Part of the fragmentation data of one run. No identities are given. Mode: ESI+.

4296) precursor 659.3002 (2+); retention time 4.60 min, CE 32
strong (>30%): 101.071 106.050 110.071 129.102 141.066 159.077 175.072 187.072 193.082 213.125 216.098 226.119 303.128 337.150 412.184 606.782 650.288 650.786 910.427 997.462 1125.504
medium (5-30%): 241.127

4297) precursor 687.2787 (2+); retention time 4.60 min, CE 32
strong (>30%): 687.278
medium (5-30%): 110.071 129.103 536.729 594.247 659.835 660.358 678.277 678.772
weak (<5%): 141.066 159.077 187.072 201.123 216.100 484.212 537.226 585.243 591.237 635.256 643.745 656.279 660.836

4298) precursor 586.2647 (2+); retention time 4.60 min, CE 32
strong (>30%): 586.265
medium (5-30%): 84.044 101.072 110.071 129.102 201.125 528.751 529.227 577.748
weak (<5%): 84.081 86.097 130.050 136.076 147.077 193.083 272.124 435.208 442.188 577.258 578.251 644.262 772.350

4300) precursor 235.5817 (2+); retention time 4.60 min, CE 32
strong (>30%): 178.068 187.074 235.582
medium (5-30%): 86.097 114.092 169.063 178.565 187.575 190.566 199.571 206.063 225.018 226.577 227.071 242.043 243.029 284.092 302.103 355.130 373.139
weak (<5%): 151.064 270.040

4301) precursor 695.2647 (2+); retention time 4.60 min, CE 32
strong (>30%): 695.262
medium (5-30%): 101.071 102.055 110.072 124.040 129.103 141.065 159.076 187.072 216.097 240.136 517.699 590.225 599.217 602.219 633.741 642.752 651.743 677.253 685.777 686.258 686.759

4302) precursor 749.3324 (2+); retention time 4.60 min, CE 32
strong (>30%): 110.072 129.103 193.084 216.099 696.390 696.685 722.313 740.340 740.830
medium (5-30%): 141.066 159.076 187.072 187.107 303.131 321.142 644.288 705.343 722.817 731.318 734.625 734.952 735.288

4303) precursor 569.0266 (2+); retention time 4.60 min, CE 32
strong (>30%): 86.097 110.072 201.124
medium (5-30%): 84.045 84.081 87.056 88.040 101.071 129.103 130.050 141.102 147.076 156.103 158.093 183.113 186.088 202.126 229.118 270.110 530.964 531.300 682.341

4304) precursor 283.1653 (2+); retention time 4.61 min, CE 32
strong (>30%): 219.149 228.155 251.156 260.163 283.167 285.010 301.061
medium (5-30%): 110.072 205.154 219.650 228.654 237.161 242.151 251.657 260.666 267.005 268.925 268.982 274.162 286.012 302.815
weak (<5%): 274.666

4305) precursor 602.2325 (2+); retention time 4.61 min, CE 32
strong (>30%): 84.044 84.080 101.071 110.072 129.102 201.123
medium (5-30%): 86.096 105.065 136.076 156.076 198.440 216.097 226.119 344.231 429.204 479.314 531.297 540.711 584.223 593.225 593.727 955.175

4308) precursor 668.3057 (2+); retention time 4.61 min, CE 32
strong (>30%): 101.071 106.050 129.102 141.066 159.077 175.071 187.072 193.082 216.098 615.787 668.307 928.444
medium (5-30%): 102.055 226.119 244.131 303.129 355.163 572.265 659.300 659.795 1015.471 1143.539

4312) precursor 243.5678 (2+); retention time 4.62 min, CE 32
strong (>30%): 90.055 185.047
medium (5-30%): 70.029 88.039 155.035 162.045 163.544 176.041 177.544 185.547 191.047 199.045 200.053 212.052 226.050 234.563 235.056 254.058 309.065 336.063 337.062 397.081

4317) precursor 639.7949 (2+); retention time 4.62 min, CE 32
strong (>30%): 101.071 106.050 129.102 175.072 193.082 216.098 337.153 355.161 383.156 853.413
medium (5-30%): 105.066 110.072 181.062 199.070 226.121 284.090 303.132 511.214 578.266 621.795 754.343 871.410

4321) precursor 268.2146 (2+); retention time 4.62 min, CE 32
strong (>30%): 58.066 81.070 84.081 99.080 112.112 136.062 201.657 210.171 250.697 259.208 259.703 268.215
medium (5-30%): 98.096 129.139 213.163 241.693 250.202 251.199 260.204 291.205 407.292 419.339

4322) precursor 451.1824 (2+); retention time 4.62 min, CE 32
strong (>30%): 201.123 204.098 451.176 470.156
medium (5-30%): 84.044 84.081 86.097 87.055 110.072 129.103 170.044 187.073 225.018 229.119 243.030 284.090 302.102 343.158 344.145 381.107 453.128 471.157

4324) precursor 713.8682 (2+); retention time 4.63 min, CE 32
strong (>30%): 713.860
medium (5-30%): 110.072 129.102 147.076 239.150 240.134 257.163 524.780 533.788 584.285 586.251 606.824 607.319 640.824 705.239
weak (<5%): 101.070 130.050 486.272 528.273 631.830 641.332 731.674

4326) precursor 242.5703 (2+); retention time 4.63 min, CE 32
strong (>30%): 183.912 201.922 227.938
medium (5-30%): 86.097 88.040 90.055 104.107 110.072 183.948 184.049 184.548 184.913 185.049 196.921 203.939 213.924 214.929 219.933 220.886 229.000 229.917 234.558

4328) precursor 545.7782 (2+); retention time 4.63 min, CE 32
strong (>30%): 545.778
medium (5-30%): 84.044 110.072 173.093 474.231 489.241 489.744 530.773 531.273
weak (<5%): 84.081 86.097 101.071 102.055 125.071 129.067 129.103 136.077 143.082 171.077 183.076 201.087 252.073

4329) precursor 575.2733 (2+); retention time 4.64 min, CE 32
strong (>30%): 84.044 84.081 101.071 106.050 110.072 129.102 175.071 193.082 216.098 226.120 244.133 272.124 575.265 742.379
medium (5-30%): 147.077 173.056 201.123 303.130 522.755 643.294 829.398 957.445

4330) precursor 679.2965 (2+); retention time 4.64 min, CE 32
strong (>30%): 679.296
medium (5-30%): 141.066 159.076 528.749 529.233 586.263
weak (<5%): 101.071 102.055 106.050 124.040 129.102 187.072 324.082 430.156 442.192 550.265 586.757 644.241 670.296 670.795 772.344 1171.511

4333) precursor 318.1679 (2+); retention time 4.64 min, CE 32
strong (>30%): 295.165 318.168
medium (5-30%): 84.044 85.028 110.072 130.050 156.078 203.629 204.129 286.159 286.659 295.668 309.162
weak (<5%): 185.095 226.629 241.105 245.148 254.153 268.149 272.161 277.150 406.246

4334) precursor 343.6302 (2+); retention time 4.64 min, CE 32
strong (>30%): 201.123
medium (5-30%): 86.096 87.055 88.039 110.071 130.066 159.092 183.112 202.127 229.118 305.599
weak (<5%): 70.029 141.102 156.102 188.070 228.136 253.093 282.596 283.603 303.602 312.113 321.119

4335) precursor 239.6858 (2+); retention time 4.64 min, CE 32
strong (>30%): 72.081 213.162 222.167 225.042 407.291
medium (5-30%): 84.081 122.097 148.112 157.118 164.125 169.118 173.131 178.123 181.917 187.130 213.664 222.670 224.967 226.048 227.023 389.278 408.295

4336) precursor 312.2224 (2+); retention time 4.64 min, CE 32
strong (>30%): 312.223
medium (5-30%): 58.065 84.081 112.112 285.698 294.705 295.204 299.062 303.217 303.711 304.213
weak (<5%): 70.065 72.080 91.054 98.097 129.138 257.170 263.707 264.205 272.711 281.052 294.771

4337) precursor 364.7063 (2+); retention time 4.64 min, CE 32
strong (>30%): 308.164 364.706
medium (5-30%): 70.065 84.044 86.097 102.055 110.060 112.087 128.071 166.114 175.120 222.656 230.635 286.644 287.179 308.665 343.183
weak (<5%): 82.065 288.202 314.195 343.687 356.195

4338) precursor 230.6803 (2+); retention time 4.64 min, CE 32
strong (>30%): 86.096 87.100 116.071 117.074
medium (5-30%): 70.065 118.075
weak (<5%): 71.069

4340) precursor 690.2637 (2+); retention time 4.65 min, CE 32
strong (>30%): 110.072 129.102 141.066 159.078 206.093 234.088 324.084 529.221 539.743 540.242 597.250 597.745 669.305 669.628 672.252 672.756 675.304 675.632 675.960 681.269 681.764 1056.487

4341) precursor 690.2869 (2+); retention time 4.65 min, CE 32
strong (>30%): 690.286
medium (5-30%): 110.072 141.067 206.094 234.089 324.082 529.225 539.740 540.245 597.256 597.753 669.630 675.317 675.625 675.948 681.262 681.772 1056.486
weak (<5%): 159.077 588.239 672.255 672.763

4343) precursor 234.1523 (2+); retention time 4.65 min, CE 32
strong (>30%): 72.081 145.050 156.077 188.131 234.149
medium (5-30%): 70.065 84.081 85.028 112.112 174.113

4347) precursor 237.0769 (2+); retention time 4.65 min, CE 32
strong (>30%): 237.079
medium (5-30%): 223.064
weak (<5%): 59.266 59.273 73.047 89.042 91.057 107.052 174.955 188.969 192.102 192.964 204.964 206.983 207.033 207.071 208.958 218.982 219.112 222.979 224.064 225.080

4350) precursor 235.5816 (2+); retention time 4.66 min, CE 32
strong (>30%): 178.068 187.074 235.581
medium (5-30%): 86.097 98.603 108.013 122.707 169.063 187.575 190.567 199.571 206.068 220.980 221.978 225.019 242.044 243.029 302.097 302.786 355.133

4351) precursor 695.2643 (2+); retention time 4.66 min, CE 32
strong (>30%): 101.070 110.072 129.102 637.797 638.296 643.281 686.279
medium (5-30%): 98.059 195.082 216.099 295.144 302.769 670.733 686.766 1059.044

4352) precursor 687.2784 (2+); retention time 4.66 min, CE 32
strong (>30%): 110.072 129.102 201.123 240.135 242.115 270.106 327.128 477.249 576.323 594.244 659.844 677.838 678.331 678.820 691.328 765.402 819.436 947.484
medium (5-30%): 128.071 216.099 381.179 536.740

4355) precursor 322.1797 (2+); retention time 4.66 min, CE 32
strong (>30%): 243.643 300.185
medium (5-30%): 70.065 84.044 86.096 112.088 166.114 175.119 222.657 244.144 291.671 300.686
weak (<5%): 110.059 128.071 222.123 234.637 248.649 261.656 269.122 270.663 278.662 288.203

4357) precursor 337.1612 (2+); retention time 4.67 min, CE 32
strong (>30%): 84.045 98.097 152.070 206.101 213.124 433.206
medium (5-30%): 70.065 72.081 102.055 112.087 114.055 130.050 148.061 170.079 188.093 195.113 241.128 276.148 314.162 328.155 415.198 434.209

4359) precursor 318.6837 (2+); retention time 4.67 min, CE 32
strong (>30%): 130.050 227.090 295.681 318.683
medium (5-30%): 84.045 110.071 136.931 154.944 156.076 218.159 218.866 232.157 246.154 255.159 255.663 269.156 272.982 295.165 296.182 309.675 352.248 454.270

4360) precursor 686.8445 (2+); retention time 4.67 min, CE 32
strong (>30%): 686.849
medium (5-30%): 110.072 129.103 253.095 270.110 327.132 457.184 477.241 482.167 576.311 659.844 660.344 678.337 691.335 947.494
weak (<5%): 101.071 367.148 819.437

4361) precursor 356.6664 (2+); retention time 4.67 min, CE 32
strong (>30%): 86.096 110.072 156.078 178.072 224.078
medium (5-30%): 69.070 70.065 72.081 84.045 87.055 88.039 209.140 219.129 225.080 237.135 302.814 334.149 339.152 352.163 370.206 438.180 647.926

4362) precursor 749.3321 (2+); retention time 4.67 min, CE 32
strong (>30%): 110.072 129.102 216.098 722.292 740.317 740.816 749.327
medium (5-30%): 219.314 269.245 303.127 317.017 353.363 394.782 399.570

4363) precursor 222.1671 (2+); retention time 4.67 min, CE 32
strong (>30%): 225.043
medium (5-30%): 207.032 227.022
weak (<5%): 116.071 209.010 213.162

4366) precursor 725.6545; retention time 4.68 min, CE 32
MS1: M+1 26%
strong (>30%): 110.072 188.324
medium (5-30%): 209.139

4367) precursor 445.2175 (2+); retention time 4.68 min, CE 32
strong (>30%): 72.081 84.044 129.102 355.161
medium (5-30%): 84.081 101.071 102.055 118.086 181.061 226.119 227.065 233.113 239.150 240.134 284.088 337.151 361.208 383.156 471.257 472.242 489.267 754.336

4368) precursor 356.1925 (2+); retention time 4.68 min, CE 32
strong (>30%): 72.081 86.097 110.071 178.072 224.078
medium (5-30%): 60.045 70.065 73.085 84.044 84.081 116.071 129.103 131.275 156.077 219.129 257.099 261.618 445.741 463.455

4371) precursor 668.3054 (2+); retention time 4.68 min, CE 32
strong (>30%): 101.072 106.050 129.103 141.067 159.077 175.072 187.072 193.083 216.098 303.128 615.787 659.306 659.811 668.307 928.444
medium (5-30%): 102.055 105.066 240.136 244.131 572.267 650.294 1143.530

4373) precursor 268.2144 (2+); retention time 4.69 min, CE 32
strong (>30%): 193.018 194.021 240.026 258.037
medium (5-30%): 58.066 81.070 84.081 84.960 99.081 112.112 176.011 194.974 201.659 208.989 210.176 211.030 212.031 222.017 250.695 259.209 259.703 268.215

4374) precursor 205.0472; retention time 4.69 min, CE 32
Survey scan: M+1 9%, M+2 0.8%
strong (>30%): 205.047
medium (5-30%): 127.059 133.031 172.986 188.071 190.997

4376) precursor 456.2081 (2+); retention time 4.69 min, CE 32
strong (>30%): 72.081 447.203 447.702 456.207
medium (5-30%): 84.044 84.081 101.071 102.055 118.086 129.102 239.151 240.137 267.057 324.162 355.161 391.687 397.668 398.173 406.675 435.234 568.271 667.333

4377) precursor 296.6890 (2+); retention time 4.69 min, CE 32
strong (>30%): 296.689 299.062
medium (5-30%): 84.081 110.071 243.178 251.176 265.021 265.173 265.675 273.685 274.178 281.051 283.030 308.221
weak (<5%): 73.047 130.086 156.075 193.017 242.172 243.679 251.677 266.990

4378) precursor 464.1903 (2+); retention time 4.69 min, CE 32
strong (>30%): 72.081 405.651 414.657 455.185 455.684 464.190
medium (5-30%): 70.065 84.044 84.081 86.097 102.055 110.071 226.103 283.618 342.156 348.137 350.136 396.645 399.670 406.150 425.869 638.299

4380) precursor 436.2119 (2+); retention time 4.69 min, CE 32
strong (>30%): 72.081 129.102 355.162
medium (5-30%): 84.044 84.081 101.071 118.086 181.061 222.123 226.119 233.114 239.150 240.134 337.151 356.165 361.209 372.191 383.158 471.260 472.242 489.263 754.337

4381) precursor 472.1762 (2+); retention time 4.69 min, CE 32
strong (>30%): 72.081 84.045 84.081 129.103 240.134 454.166 463.171
medium (5-30%): 70.029 102.055 110.071 118.087 155.082 233.114 337.153 338.118 347.126 355.165 395.629 404.634 413.637 454.665 463.674

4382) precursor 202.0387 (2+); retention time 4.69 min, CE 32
strong (>30%): 120.015 121.065 129.021 193.018
medium (5-30%): 97.012 106.017 107.049 111.011 115.023 120.518 129.523 147.045 156.102 160.014 165.057 173.984 179.035 183.916 211.026 239.022 302.782 351.882

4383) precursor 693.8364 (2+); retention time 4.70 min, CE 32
strong (>30%): 693.839
medium (5-30%): 110.071 129.102 157.097 276.156 620.307 637.291 637.794 684.833 1176.517
weak (<5%): 101.071 136.077 183.149 185.093 195.088 216.096 266.163 295.142 313.153 413.222 685.327 961.434

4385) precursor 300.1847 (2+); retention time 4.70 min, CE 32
strong (>30%): 243.643 282.051 300.185 302.060
medium (5-30%): 70.065 84.044 86.096 141.100 157.097 166.114 175.123 194.974 222.657 244.141 268.022 283.052 284.041 286.023
weak (<5%): 126.092 153.106 282.141 302.776

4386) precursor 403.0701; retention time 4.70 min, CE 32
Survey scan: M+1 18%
strong (>30%): 193.018 239.022 385.057
medium (5-30%): 110.072 175.008 211.028 221.013 257.033 339.052 357.067 403.069
weak (<5%): 65.942 70.065 72.082 84.045 84.081 84.961 86.096 193.059 279.712 302.767 325.336

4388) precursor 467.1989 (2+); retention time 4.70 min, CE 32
strong (>30%): 72.081 110.072 467.198
medium (5-30%): 84.045 84.081 86.097 88.039 129.103 134.045 201.124 267.060 324.164 337.156 402.673 408.659 417.664 426.163 458.183 458.692 568.260 667.332 911.400

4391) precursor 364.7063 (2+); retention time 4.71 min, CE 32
strong (>30%): 61.121 72.080 84.044 84.081 96.613 173.213 182.549 215.989 238.410 302.781 364.703

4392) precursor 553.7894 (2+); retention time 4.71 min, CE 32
strong (>30%): 84.045 84.081 86.097 101.072 102.055 110.072 129.102 129.139 141.066 159.077 187.072 234.107
medium (5-30%): 106.050 112.112 127.642 136.076 147.078 203.224 216.109 361.653 610.303 623.809

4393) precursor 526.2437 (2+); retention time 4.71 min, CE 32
strong (>30%): 84.045 84.081 86.096 110.072 129.103 355.160 517.236 526.243
medium (5-30%): 101.071 102.056 118.086 136.075 156.076 186.123 284.084 337.149 342.157 383.152 499.230 505.253 520.262 550.247

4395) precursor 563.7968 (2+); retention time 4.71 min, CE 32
strong (>30%): 129.102 260.124 563.796 867.468
medium (5-30%): 84.045 84.081 86.096 110.072 157.097 163.071 185.092 186.089 240.135 261.128 420.242 468.768 482.764 554.793 555.291 569.305 754.381 868.475

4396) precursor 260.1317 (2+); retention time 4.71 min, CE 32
strong (>30%): 56.050 72.081 74.060 84.044 110.072 183.914 227.938 255.146 301.131 418.210
medium (5-30%): 58.065 112.112 136.076 166.064 203.939 213.922 213.961 251.126 273.132 284.105 302.138 419.214

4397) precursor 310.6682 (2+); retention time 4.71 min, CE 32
strong (>30%): 72.081 84.044 110.072 227.091 287.665 310.667
medium (5-30%): 84.081 102.056 130.051 136.077 147.077 247.145 256.152 256.657 267.121 270.149 279.155 283.614 288.166 301.666 405.652 406.158

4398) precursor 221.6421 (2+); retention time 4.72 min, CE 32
strong (>30%): 70.065 84.960 116.071 137.046 197.104 214.130
medium (5-30%): 86.096 90.977 104.107 107.444 126.055 133.953 144.959 161.013 161.962 178.123 190.964 195.434 207.969 215.131 299.220 302.786

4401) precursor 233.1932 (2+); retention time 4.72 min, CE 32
strong (>30%): 85.029 112.112 219.026 224.681 337.249
medium (5-30%): 58.066 84.081 84.960 86.032 99.080 130.094 173.050 174.085 184.912 196.153 201.045 205.009 218.947 220.996 225.182 263.164 302.785

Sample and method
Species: Homo sapiens
Mass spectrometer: Thermo Q Exactive HF-X Orbitrap
Material: seminal plasma
Birth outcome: Live birth
Clinical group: low semen quality
Sample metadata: seminal quality: LSQ
Study: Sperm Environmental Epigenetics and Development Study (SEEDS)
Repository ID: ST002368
